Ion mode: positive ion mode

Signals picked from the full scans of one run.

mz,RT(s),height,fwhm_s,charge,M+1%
539.196,815,2.1e2,18,-,-
511.231,817,7.5e1,11,-,-
336.332,822,8.6e1,8,-,-
539.196,828,1.7e2,5,-,-
337.281,828,7.3e1,8,-,-
337.286,829,7.3e1,5,-,-
539.198,830,1.5e2,7,-,-
279.236,847,4.6e2,7,-,-
352.327,847,7.0e1,6,-,-
335.157,848,2.1e2,6,1,25
184.989,865,7.6e1,34,-,-
256.267,876,2.8e2,6,1,23
505.256,876,1.1e2,5,-,-
465.266,876,4.8e2,24,1,24
539.197,876,1.5e2,22,1,32
270.101,877,1.1e2,24,-,-
466.271,878,1.4e2,18,1,24
311.263,879,1.5e2,14,-,-
637.310,879,4.6e2,4,1,31
447.255,879,4.2e2,19,1,31
654.335,879,1.1e2,4,-,-
682.372,879,6.5e1,4,-,-
466.275,890,9.5e1,2,-,-
282.284,891,1.9e2,6,1,25
466.267,893,7.4e1,2,-,-
243.891,894,7.4e1,20,-,-
143.964,896,7.5e1,10,-,-
466.273,897,6.9e1,5,-,-
311.261,897,6.8e1,7,-,-
302.986,898,7.2e1,9,-,-
467.282,899,9.6e1,20,-,-
337.173,900,1.0e2,3,-,-
449.273,901,6.6e1,3,-,-
243.890,902,7.8e1,6,-,-
485.293,902,9.1e1,31,-,-
314.282,902,8.6e1,21,-,-
143.962,904,8.8e1,4,-,-
140.997,905,7.2e1,17,-,-
308.300,905,1.2e2,4,-,-
313.278,906,3.3e2,43,-,-
541.206,908,1.6e2,37,-,-
112.016,909,4.0e2,54,-,-
507.275,909,2.3e2,16,-,-
111.522,909,1.4e2,50,-,-
467.278,909,9.1e1,5,-,-
243.889,910,8.1e1,47,-,-
139.991,910,1.7e2,51,-,-
505.259,911,1.4e2,47,-,-
182.967,911,7.2e1,24,-,-
508.274,912,6.8e1,7,-,-
591.265,912,1.1e2,6,-,-
100.013,912,7.6e1,34,-,-
113.017,914,8.4e1,45,-,-
100.509,915,2.5e2,49,-,-
141.979,915,9.9e1,4,-,-
111.017,915,7.6e2,60,-,-
507.273,916,2.4e2,45,-,-
184.989,916,1.0e2,42,-,-
141.985,917,8.3e1,18,-,-
593.278,918,1.0e3,4,1,42
592.271,918,1.3e2,4,-,-
112.518,918,8.7e1,44,-,-
582.213,918,7.2e1,3,1,39
371.106,918,9.4e1,3,-,-
143.963,919,1.2e2,50,-,-
508.270,920,6.5e1,9,-,-
140.997,922,7.1e1,30,-,-
334.313,924,1.2e2,5,-,-
141.988,925,7.4e1,6,-,-
313.279,930,1.9e2,21,1,25
538.530,931,6.7e1,6,-,-
338.344,936,1.6e2,5,1,33
338.348,940,1.8e2,7,1,25
406.331,940,9.3e1,4,-,-
564.552,941,6.9e1,17,-,-
580.580,941,6.9e1,9,-,-
143.961,942,8.2e1,9,-,-
184.986,943,7.3e1,7,-,-
395.225,946,2.1e2,5,1,24
564.553,948,6.7e1,4,-,-
552.556,950,6.9e1,13,-,-
566.566,956,6.7e1,17,-,-
284.295,957,7.4e2,4,-,-
580.585,959,7.2e1,7,-,-
250.181,960,7.2e1,4,-,-
250.186,960,7.7e1,4,-,-
293.288,961,2.3e2,6,1,22
619.612,961,1.4e2,4,-,-
367.287,961,8.9e1,5,-,-
311.311,961,1.2e3,4,1,22
620.615,962,1.2e2,5,-,-
594.596,965,7.1e1,23,-,-
580.581,967,6.8e1,26,-,-
336.323,970,1.3e3,3,-,-
319.303,970,3.4e2,4,1,28
338.345,970,1.0e2,12,-,-
290.217,971,8.3e1,4,-,-
606.597,974,6.7e1,19,-,-
633.157,975,1.5e2,4,1,52
628.201,975,7.9e1,2,1,60
144.987,983,8.4e1,4,-,-
610.189,989,9.0e1,6,-,-
144.985,991,8.7e1,18,-,-
324.332,991,1.8e2,4,1,26
324.328,992,1.7e2,5,1,27
101.072,994,1.4e2,78,-,-
413.268,1000,7.7e2,3,1,32
391.286,1000,5.7e2,4,1,32
149.025,1000,1.5e2,4,-,-
803.552,1000,1.3e2,4,-,-
804.539,1000,7.4e1,4,-,-
393.299,1001,2.4e2,4,-,-
144.985,1001,7.2e1,14,-,-
371.319,1001,6.8e1,3,1,31
536.174,1009,8.1e1,5,-,-
391.289,1009,7.5e1,10,-,-
697.661,1019,6.8e1,4,1,62
675.677,1019,3.4e3,4,1,50
340.377,1019,8.8e2,3,-,-
321.316,1019,6.4e2,3,1,27
339.656,1019,3.8e2,4,-,-
339.795,1019,1.8e2,3,-,-
339.516,1019,1.7e2,4,-,-
341.155,1019,1.6e2,4,-,-
340.270,1019,1.5e2,3,-,-
284.189,1019,1.0e2,4,-,-
341.030,1019,8.7e1,5,-,-
338.773,1020,1.6e3,3,-,-
338.870,1020,1.4e3,3,-,-
340.033,1020,6.5e2,4,-,-
339.138,1020,6.0e2,4,-,-
406.329,1020,4.7e2,4,1,25
339.888,1020,4.5e2,3,-,-
340.784,1020,4.1e2,3,-,-
228.199,1020,2.5e2,6,1,19
266.175,1020,2.4e2,6,1,19
340.167,1020,1.8e2,3,-,-
341.302,1020,1.7e2,4,-,-
340.927,1020,1.7e2,4,-,-
226.190,1020,1.0e2,3,-,-
374.308,1020,9.0e1,5,-,-
303.306,1020,8.6e1,4,-,-
360.328,1020,6.6e1,5,-,-
678.682,1020,1.2e2,4,-,-
312.329,1021,3.2e2,4,1,22
250.181,1021,3.0e2,7,1,20
313.331,1021,7.7e1,3,-,-
594.589,1025,7.5e1,6,1,49
552.544,1025,6.6e1,7,-,-
604.582,1026,6.6e1,20,-,-
634.626,1027,6.9e1,17,-,-
650.656,1027,6.7e1,19,-,-
620.608,1027,7.0e1,28,-,-
764.538,1028,2.6e2,5,1,42
708.518,1028,2.1e2,6,1,44
763.521,1028,1.6e2,5,-,-
694.502,1028,1.3e2,7,1,53
664.459,1028,7.3e1,3,-,-
750.525,1029,4.1e2,5,1,52
685.438,1029,1.9e2,6,1,45
742.498,1029,9.8e1,6,1,59
606.590,1031,6.7e1,14,-,-
582.591,1033,6.6e1,8,-,-
596.605,1034,6.7e1,14,-,-
594.596,1034,8.3e1,19,-,-
622.627,1034,7.2e1,15,-,-
578.568,1035,6.6e1,17,-,-
566.565,1035,7.0e1,24,-,-
636.633,1036,6.6e1,17,-,-
606.599,1036,7.3e1,24,-,-
608.611,1037,8.5e1,24,-,-
352.357,1043,7.0e1,3,-,-
592.582,1047,7.7e1,24,-,-
592.572,1051,7.3e1,7,-,-
171.186,1055,1.8e2,3,-,-
100.113,1055,7.9e1,3,-,-
620.613,1057,7.2e1,5,-,-
606.601,1057,6.9e1,3,-,-
226.955,1058,1.3e2,8,-,-
430.919,1058,6.9e1,8,-,-
620.601,1058,6.8e1,5,-,-
608.605,1058,6.7e1,9,-,-
610.624,1060,7.0e1,13,-,-
622.617,1060,7.3e1,9,-,-
578.565,1061,7.3e1,8,-,-
580.571,1061,6.6e1,5,-,-
604.574,1061,6.9e1,12,-,-
632.611,1062,7.0e1,20,-,-
634.625,1063,7.3e1,18,-,-
580.580,1063,7.3e1,45,-,-
608.611,1064,6.8e1,7,-,-
566.558,1064,7.0e1,8,-,-
648.640,1064,6.5e1,11,-,-
103.958,1068,1.6e2,5,-,-
101.072,1068,1.0e2,10,-,-
594.599,1068,7.0e1,3,-,-
486.832,1068,1.1e2,5,-,-
490.820,1069,6.3e2,2,-,-
453.784,1069,6.3e2,2,-,-
449.792,1069,4.3e2,2,-,-
